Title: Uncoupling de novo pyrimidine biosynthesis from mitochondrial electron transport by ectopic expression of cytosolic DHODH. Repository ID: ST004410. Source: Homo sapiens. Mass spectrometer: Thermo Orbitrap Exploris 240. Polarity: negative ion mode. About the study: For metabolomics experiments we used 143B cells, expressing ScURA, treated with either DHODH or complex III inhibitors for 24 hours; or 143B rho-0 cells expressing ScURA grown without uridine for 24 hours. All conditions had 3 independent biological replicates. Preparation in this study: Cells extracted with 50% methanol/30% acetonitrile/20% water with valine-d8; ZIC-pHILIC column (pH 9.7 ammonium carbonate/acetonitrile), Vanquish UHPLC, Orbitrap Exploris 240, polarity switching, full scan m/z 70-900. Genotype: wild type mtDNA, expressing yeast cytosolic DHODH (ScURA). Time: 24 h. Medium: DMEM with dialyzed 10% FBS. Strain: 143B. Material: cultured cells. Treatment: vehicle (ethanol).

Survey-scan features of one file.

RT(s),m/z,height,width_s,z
862,736.750,2.3e5,6,-
863,218.921,6.2e5,19,-
863,123.971,2.4e5,7,-
863,60.999,5.4e5,6,-
863,767.748,4.9e5,8,-
863,630.118,2.4e5,9,-
864,171.139,3.5e5,9,-
866,86.975,7.9e5,5,-
867,373.867,1.3e6,20,-
867,145.984,8.5e5,10,-
867,774.748,5.3e5,12,-
868,270.929,8.1e5,16,-
868,400.850,6.7e5,7,-
868,286.891,5.4e5,20,-
868,352.862,4.3e5,15,-
868,665.439,4.0e5,23,-
868,100.217,3.4e5,10,-
868,181.009,2.2e5,8,-
869,226.863,1.0e6,19,-
869,878.209,8.2e5,6,-
869,354.892,7.1e5,17,-
869,704.106,4.4e5,12,-
869,82.975,4.1e5,18,-
869,208.954,3.4e5,19,-
869,632.776,3.3e5,6,-
870,864.718,8.9e5,15,-
870,228.924,8.2e5,7,-
870,298.906,5.8e5,23,-
870,648.118,5.7e5,13,-
870,873.713,3.5e5,10,-
870,74.962,3.3e5,13,-
871,749.761,1.1e6,11,-
871,430.849,1.0e6,21,-
871,335.398,9.8e5,11,-
871,547.828,9.7e5,14,-
871,754.417,8.0e5,12,3
871,228.940,7.8e5,6,-
871,180.926,6.5e5,11,-
871,797.725,6.2e5,7,-
871,79.863,5.9e5,11,-
